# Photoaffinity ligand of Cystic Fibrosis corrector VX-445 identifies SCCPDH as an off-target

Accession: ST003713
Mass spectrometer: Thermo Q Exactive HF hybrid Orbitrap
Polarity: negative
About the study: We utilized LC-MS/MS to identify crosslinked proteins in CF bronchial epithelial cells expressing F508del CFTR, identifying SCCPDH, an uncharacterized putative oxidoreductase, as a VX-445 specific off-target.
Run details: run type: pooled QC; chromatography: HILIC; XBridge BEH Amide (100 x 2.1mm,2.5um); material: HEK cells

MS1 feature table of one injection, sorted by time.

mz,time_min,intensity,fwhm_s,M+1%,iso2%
974.163,6.12,4.1e4,4,-,-
895.881,6.12,4.0e4,7,-,-
1019.487,6.12,3.4e4,9,-,-
962.831,6.13,1.5e5,8,-,-
1030.818,6.13,8.9e4,7,-,-
759.905,6.13,3.5e4,11,-,-
827.893,6.13,3.3e4,10,-,-
894.843,6.14,1.8e5,11,20,-
793.398,6.14,1.1e5,11,-,-
759.403,6.14,1.0e5,10,-,-
929.378,6.14,9.0e4,10,-,-
386.006,6.14,5.4e4,8,-,-
1031.356,6.14,5.3e4,9,-,-
657.422,6.14,4.3e4,7,-,-
895.340,6.14,3.9e4,8,91,-
691.882,6.14,3.7e4,10,-,-
963.868,6.14,3.0e4,7,-,-
622.892,6.15,1.1e5,11,-,-
589.969,6.15,7.6e4,12,-,-
997.365,6.15,7.0e4,8,-,-
861.348,6.15,6.8e4,6,64,-
866.361,6.15,5.6e4,10,-,-
764.379,6.15,4.9e4,11,-,-
1042.498,6.15,3.4e4,8,-,-
318.018,6.15,3.3e4,10,-,-
793.899,6.15,3.0e4,8,-,-
114.055,6.15,1.4e5,10,-,-
827.352,6.15,7.6e4,9,51,-
112.689,6.15,4.9e4,2,-,-
113.282,6.15,4.5e4,2,-,-
623.394,6.15,3.0e4,12,-,-
499.021,6.15,2.5e4,5,-,-
827.394,6.16,1.1e5,10,-,-
793.933,6.16,8.3e4,10,24,-
759.939,6.16,2.5e4,10,-,-
900.354,6.17,4.1e4,11,-,-
1002.335,6.17,3.6e4,10,-,-
900.892,6.17,3.6e4,5,-,-
696.391,6.17,3.4e4,9,-,-
827.929,6.17,3.0e4,5,-,-
968.879,6.17,3.0e4,5,-,-
832.367,6.18,5.1e4,10,-,-
730.385,6.18,5.0e4,10,-,-
866.898,6.18,3.1e4,6,-,-
934.886,6.18,2.7e4,7,-,-
939.860,6.18,2.6e4,6,-,-
735.896,6.20,8.5e4,5,-,-
803.884,6.20,7.3e4,5,-,-
871.871,6.20,5.4e4,5,25,-
79.957,6.20,3.4e4,14,-,-
798.909,6.20,2.7e4,7,-,-
832.905,6.20,2.7e4,5,-,-
662.397,6.20,2.6e4,3,-,-
531.932,6.21,1.1e5,6,11,-
599.920,6.21,9.2e4,7,-,-
667.908,6.21,8.9e4,7,12,-
152.119,6.21,8.3e4,6,-,-
691.073,6.21,2.5e4,4,-,-
395.957,6.22,1.1e5,13,-,-
463.945,6.22,1.0e5,13,-,-
623.085,6.22,2.9e4,4,-,-
487.110,6.24,3.7e4,6,-,-
419.123,6.24,3.7e4,6,-,-
555.098,6.24,3.7e4,6,-,-
306.087,6.25,2.5e4,4,-,-
163.061,6.26,3.7e4,7,-,-
123.901,6.26,3.1e4,10,-,-
208.072,6.26,2.9e4,14,-,-
271.104,6.28,8.5e4,6,13,-
295.065,6.29,5.6e4,8,-,-
152.996,6.29,3.6e4,9,-,-
244.067,6.30,3.6e4,7,-,-
254.926,6.30,3.1e4,38,-,-
157.011,6.30,3.3e4,36,-,-
394.891,6.31,4.8e4,38,-,-
136.862,6.31,4.5e4,8,-,-
132.867,6.33,1.6e5,8,-,-
134.864,6.33,1.1e5,8,-,-
326.903,6.35,4.1e4,37,-,-
258.916,6.35,2.4e4,37,-,-
190.928,6.37,9.7e4,40,-,-
102.957,6.37,3.6e4,37,-,-
235.926,6.38,3.8e4,46,-,-
120.012,6.48,2.6e4,7,-,-
119.034,6.49,5.8e4,8,-,-
101.024,6.49,4.0e4,10,-,-
242.052,6.49,7.6e4,9,-,-
161.045,6.49,5.3e4,8,-,-
269.088,6.49,7.4e4,9,-,-
293.049,6.49,6.2e4,8,-,-
71.014,6.49,5.1e4,8,-,-
164.956,6.49,3.7e4,37,-,-
187.999,6.49,2.4e4,7,-,-
143.034,6.49,3.4e4,8,-,-
105.019,6.52,3.2e4,11,-,-
514.673,6.59,8.7e4,7,49,-
211.001,6.64,8.2e4,9,-,-
129.975,6.64,5.2e4,39,-,-
261.073,6.69,3.6e4,5,16,-
500.658,6.70,2.5e4,6,-,-
185.022,6.73,2.4e4,7,-,-
245.043,6.74,3.9e4,6,-,-
209.066,6.74,2.4e4,7,-,-
136.862,6.74,5.1e4,20,-,-
303.084,6.82,1.5e5,5,13,-
132.867,6.82,1.7e5,20,-,-
134.864,6.82,1.3e5,20,-,-
325.066,6.83,5.2e4,5,14,-
299.099,6.83,3.0e4,8,-,-
285.073,6.84,3.1e4,4,-,-
302.100,6.86,2.8e4,5,-,-
146.965,6.86,6.4e4,20,-,-
334.025,6.88,3.1e4,2,-,-
351.101,6.89,5.4e4,3,-,-
419.089,6.89,2.5e4,2,-,-
266.037,6.90,3.4e4,3,-,-
215.039,6.90,5.4e4,3,-,-
188.020,6.90,2.9e4,3,-,-
250.021,6.90,3.1e4,4,-,-
133.013,6.91,8.9e4,3,-,-
436.165,6.92,5.7e4,4,-,-
229.987,6.92,3.3e4,8,-,-
361.057,6.92,2.5e4,6,-,-
545.253,6.92,4.4e4,6,-,-
284.117,6.92,3.1e4,6,-,-
446.121,6.92,2.7e4,6,-,-
676.323,6.93,3.9e4,6,-,-
89.044,6.96,1.7e5,3,-,-
112.051,6.96,1.3e5,3,-,-
392.201,6.96,9.8e4,7,-,-
208.072,6.96,2.8e4,9,-,-
261.064,6.97,4.3e4,7,-,-
654.341,6.97,9.6e4,6,28,-
107.025,6.97,5.8e4,105,-,-
523.271,6.97,5.2e4,6,-,-
916.481,6.97,2.8e4,5,-,-
785.411,6.98,6.6e4,5,34,-
131.058,6.98,4.2e4,6,-,-
110.984,6.98,1.9e5,1,-,-
700.347,6.99,2.9e4,5,-,-
433.012,6.99,2.8e4,17,-,-
226.083,7.00,1.1e5,6,-,-
763.362,7.00,2.7e4,5,37,-
149.045,7.00,2.4e4,9,-,-
274.974,7.00,3.8e4,5,-,-
307.002,7.00,3.0e4,18,-,-
84.009,7.00,2.9e4,27,-,-
112.051,7.01,1.7e5,6,-,-
124.007,7.01,5.0e4,5,-,-
635.264,7.01,5.0e4,4,25,-
105.019,7.01,4.8e4,7,-,-
209.004,7.01,4.0e4,10,-,-
138.970,7.01,2.6e4,5,-,-
499.231,7.01,2.4e4,4,-,-
766.334,7.02,2.6e4,2,-,-
504.194,7.02,2.4e4,4,-,-
319.002,7.02,3.5e4,27,-,-
337.044,7.02,3.3e4,6,-,-
334.997,7.02,3.2e4,12,-,-
368.161,7.02,2.8e4,5,-,-
333.018,7.02,2.6e4,16,-,-
242.055,7.04,7.1e4,4,-,-
373.124,7.04,5.4e4,4,-,-
390.870,7.04,3.2e4,8,-,-
390.143,7.04,3.1e4,5,-,-
526.176,7.04,3.0e4,4,-,-
128.996,7.04,2.9e4,11,-,-
128.034,7.04,2.6e4,7,-,-
187.941,7.05,1.7e5,7,-,-
264.037,7.05,9.5e4,5,-,-
136.862,7.05,8.5e4,32,-,-
191.019,7.05,8.4e4,5,-,-
115.003,7.05,8.3e4,7,-,-
96.970,7.05,8.1e4,49,-,-
485.117,7.05,5.9e4,3,-,-
188.981,7.05,4.7e4,9,-,-
170.987,7.05,4.6e4,41,-,-
217.013,7.05,4.0e4,6,-,-
431.016,7.05,3.0e4,10,-,-
147.029,7.05,2.9e4,6,-,-
331.022,7.05,2.8e4,9,-,-
463.022,7.05,2.8e4,10,-,-
417.000,7.05,2.7e4,12,-,-
638.169,7.05,2.6e4,3,-,-
192.989,7.05,2.5e4,14,-,-
229.937,7.05,2.5e4,10,-,-
353.005,7.05,2.4e4,47,-,-
274.996,7.05,2.4e4,20,-,-
497.025,7.05,2.4e4,8,-,-
287.052,7.06,1.7e5,6,14,-
202.997,7.06,9.5e4,7,-,-
235.004,7.06,6.7e4,6,-,-
232.931,7.06,5.9e4,7,26,-
285.001,7.06,4.8e4,8,-,-
220.988,7.06,4.8e4,7,-,-
317.007,7.06,4.7e4,10,-,-
267.010,7.06,4.5e4,8,-,-
185.006,7.06,4.5e4,7,-,-
349.013,7.06,3.7e4,10,-,-
299.016,7.06,3.6e4,8,-,-
423.008,7.06,3.2e4,18,-,-
381.019,7.06,3.2e4,9,-,-
413.025,7.06,3.0e4,8,-,-
249.019,7.06,2.6e4,7,-,-
153.000,7.06,2.5e4,6,-,-
378.020,7.06,2.4e4,4,-,-
360.072,7.07,6.8e4,6,-,-
597.110,7.07,4.0e4,3,-,-
367.003,7.07,3.6e4,10,-,-
472.064,7.07,3.6e4,4,-,-
399.009,7.07,3.3e4,10,-,-
173.980,7.07,2.5e4,4,-,-
481.013,7.07,2.4e4,8,-,-
138.984,7.07,7.0e4,7,-,-
302.052,7.07,5.0e4,7,-,-
497.172,7.07,4.1e4,4,-,-
376.029,7.07,3.3e4,4,-,-
305.079,7.07,2.8e4,7,-,-
488.023,7.07,2.4e4,2,-,-
475.190,7.07,2.4e4,3,-,-
398.011,7.07,2.4e4,3,-,-
371.066,7.08,9.8e4,5,11,-
251.913,7.08,7.0e4,5,-,-
190.951,7.08,6.3e4,4,-,-
334.970,7.08,5.1e4,4,-,-
252.994,7.08,4.5e4,8,-,-
321.066,7.08,2.5e4,7,-,-
244.960,7.09,1.9e5,6,-,-
483.060,7.09,3.5e4,4,-,-
356.952,7.10,8.6e4,5,-,-
208.962,7.10,3.9e4,6,-,-
468.946,7.11,4.2e4,3,-,-
490.928,7.11,3.4e4,4,-,-
342.937,7.11,2.8e4,6,-,-
212.933,7.11,2.5e4,6,-,-
217.119,7.11,3.7e4,7,-,-
378.934,7.12,5.8e4,5,-,-
210.910,7.12,2.6e4,9,-,-
312.947,7.13,3.9e4,6,-,-
230.944,7.13,3.4e4,9,-,-
178.972,7.13,8.7e4,9,-,-
346.993,7.14,4.9e4,7,-,-
246.960,7.16,2.5e4,8,-,-
373.209,7.17,1.3e5,6,-,-
434.215,7.18,3.9e4,5,20,-
374.213,7.19,2.7e4,6,-,-
127.051,7.22,7.6e4,6,-,-
119.054,7.26,9.4e4,2,-,-
146.965,7.27,6.6e4,12,-,-
430.157,7.28,1.5e5,5,21,-
252.025,7.28,9.0e4,9,-,-
374.094,7.28,8.5e4,5,13,-
192.033,7.28,6.7e4,6,-,-
347.075,7.28,5.1e4,7,-,-
118.044,7.28,4.7e4,7,-,-
171.077,7.28,3.0e4,7,-,-
231.098,7.29,1.7e5,5,-,-
215.103,7.29,6.9e4,6,-,-
373.011,7.29,4.5e4,17,-,-
355.020,7.29,4.1e4,15,-,-
401.006,7.29,3.0e4,23,-,-
331.003,7.29,2.6e4,15,-,-
333.000,7.29,2.4e4,19,-,-
327.079,7.30,1.1e5,9,-,-
400.132,7.30,8.0e4,7,-,-
238.010,7.30,8.0e4,10,19,-
241.010,7.30,4.9e4,14,-,-
468.119,7.30,3.7e4,8,-,-
243.924,7.30,2.9e4,13,-,-
468.199,7.30,2.4e4,4,-,-
286.996,7.30,2.4e4,18,-,-
378.037,7.32,1.3e5,6,27,-
202.997,7.32,1.0e5,14,-,-
410.087,7.32,9.0e4,7,-,-
290.021,7.32,6.7e4,7,-,-
245.095,7.32,6.0e4,5,-,-
72.009,7.32,5.7e4,6,-,-
144.991,7.32,5.3e4,14,-,-
230.043,7.32,5.2e4,7,-,-
185.006,7.32,4.8e4,14,-,-
323.014,7.32,4.7e4,15,-,-
332.032,7.32,4.5e4,5,-,-
317.007,7.32,4.5e4,15,-,-
478.074,7.32,4.4e4,8,-,-
308.998,7.32,4.2e4,81,-,-
304.985,7.32,4.1e4,10,-,-
119.047,7.32,4.0e4,7,-,-
389.006,7.32,4.0e4,12,-,-
159.077,7.32,3.5e4,6,-,-
387.026,7.32,3.3e4,14,-,-
299.016,7.32,3.2e4,15,-,-
249.019,7.32,3.2e4,12,-,-
305.023,7.32,2.9e4,14,-,-
245.920,7.32,2.7e4,10,-,-
215.949,7.32,2.7e4,6,-,-
336.993,7.32,2.6e4,21,-,-
451.003,7.32,2.5e4,15,-,-
412.087,7.32,2.4e4,7,-,-
275.065,7.32,2.4e4,7,-,-
92.996,7.33,9.9e4,15,-,-
115.003,7.33,9.8e4,14,-,-
237.109,7.33,9.6e4,5,-,-
304.079,7.33,9.1e4,5,24,-
327.005,7.33,7.7e4,9,-,-
176.009,7.33,7.2e4,11,-,-
337.034,7.33,5.4e4,9,-,-
341.004,7.33,5.1e4,16,-,-
267.010,7.33,4.9e4,13,-,-
351.009,7.33,4.4e4,15,-,-
226.994,7.33,3.9e4,18,-,-
329.004,7.33,3.8e4,12,-,-
349.013,7.33,3.7e4,15,-,-
130.992,7.33,3.5e4,15,-,-
146.987,7.33,3.5e4,16,-,-
381.019,7.33,3.4e4,14,-,-
128.996,7.33,3.0e4,15,-,-
72.993,7.33,2.9e4,12,-,-
186.998,7.33,2.9e4,12,-,-
276.992,7.33,2.8e4,22,-,-
194.988,7.33,2.8e4,17,-,-
415.021,7.33,2.6e4,14,-,-
449.007,7.33,2.4e4,16,-,-
361.012,7.33,2.4e4,11,-,-
355.002,7.33,2.4e4,16,-,-
223.020,7.33,2.4e4,13,-,-
96.970,7.35,1.6e5,14,-,-
291.007,7.35,5.8e4,16,-,-
216.028,7.35,5.2e4,9,-,-
256.985,7.35,4.3e4,8,-,-
273.017,7.35,3.6e4,15,-,-
391.002,7.35,3.6e4,16,-,-
188.981,7.35,3.3e4,16,-,-
335.014,7.35,3.1e4,10,-,-
153.000,7.35,2.9e4,18,-,-
385.011,7.35,2.7e4,13,-,-
469.030,7.35,2.6e4,14,-,-
443.016,7.35,2.4e4,9,-,-
903.466,7.36,7.3e4,7,97,-
176.997,7.36,4.6e4,14,-,-
291.029,7.36,4.0e4,9,-,-
177.033,7.36,3.6e4,6,-,-
149.045,7.36,3.5e4,10,-,-
136.964,7.36,2.7e4,12,-,-
182.057,7.36,2.6e4,4,-,-
300.992,7.36,2.5e4,86,-,-
379.003,7.36,2.4e4,16,-,-
142.050,7.37,3.1e4,7,-,-
127.001,7.37,2.7e4,13,-,-
301.102,7.37,2.4e4,5,-,-
203.103,7.38,4.5e4,8,-,-
437.024,7.38,3.2e4,13,-,-
116.071,7.38,3.1e4,7,-,-
403.021,7.38,2.7e4,12,-,-
465.018,7.38,2.6e4,15,-,-
302.073,7.39,1.2e5,7,-,-
239.077,7.39,6.4e4,7,-,-
405.018,7.39,4.1e4,15,-,-
187.941,7.41,1.2e5,15,-,-
217.013,7.41,2.9e4,14,-,-
254.026,7.41,2.4e4,10,-,-
243.099,7.41,1.8e5,5,10,-
186.038,7.41,1.7e5,14,7,-
260.958,7.41,8.0e4,5,-,-
216.087,7.41,4.3e4,7,-,-
207.947,7.41,4.1e4,12,-,-
217.975,7.41,3.8e4,14,-,-
105.019,7.41,2.5e4,13,-,-
96.970,7.43,1.5e5,5,-,-
116.928,7.43,4.9e4,18,-,-
235.004,7.43,4.9e4,14,-,-
112.040,7.43,4.5e4,5,-,-
190.018,7.43,4.3e4,5,-,-
390.871,7.43,3.8e4,15,-,-
301.012,7.43,2.5e4,15,-,-
229.937,7.43,2.5e4,14,-,-
331.022,7.43,2.4e4,15,-,-
191.019,7.44,9.4e4,12,-,-
285.001,7.44,4.6e4,15,-,-
147.029,7.44,3.2e4,12,-,-
138.984,7.45,1.9e5,8,-,-
219.955,7.45,6.5e4,7,-,-
374.094,7.45,4.6e4,5,-,-
414.986,7.45,2.5e4,8,-,-
240.051,7.46,1.2e5,6,15,-
321.050,7.46,8.9e4,6,-,-
410.032,7.46,7.2e4,9,-,-
232.931,7.46,5.4e4,15,-,-
364.026,7.46,4.8e4,7,-,-
220.988,7.46,3.6e4,15,-,-
357.104,7.47,2.8e4,6,-,-
252.995,7.48,3.3e4,15,-,-
432.014,7.48,2.7e4,10,-,-
74.025,7.48,9.4e4,3,-,-
110.024,7.48,6.1e4,7,-,-
641.133,7.49,2.4e4,5,-,-
440.022,7.49,3.5e4,11,-,-
663.115,7.51,4.3e4,7,-,-
462.004,7.51,3.1e4,13,-,-
194.012,7.53,3.9e4,5,-,-
290.088,7.54,5.2e4,8,-,-
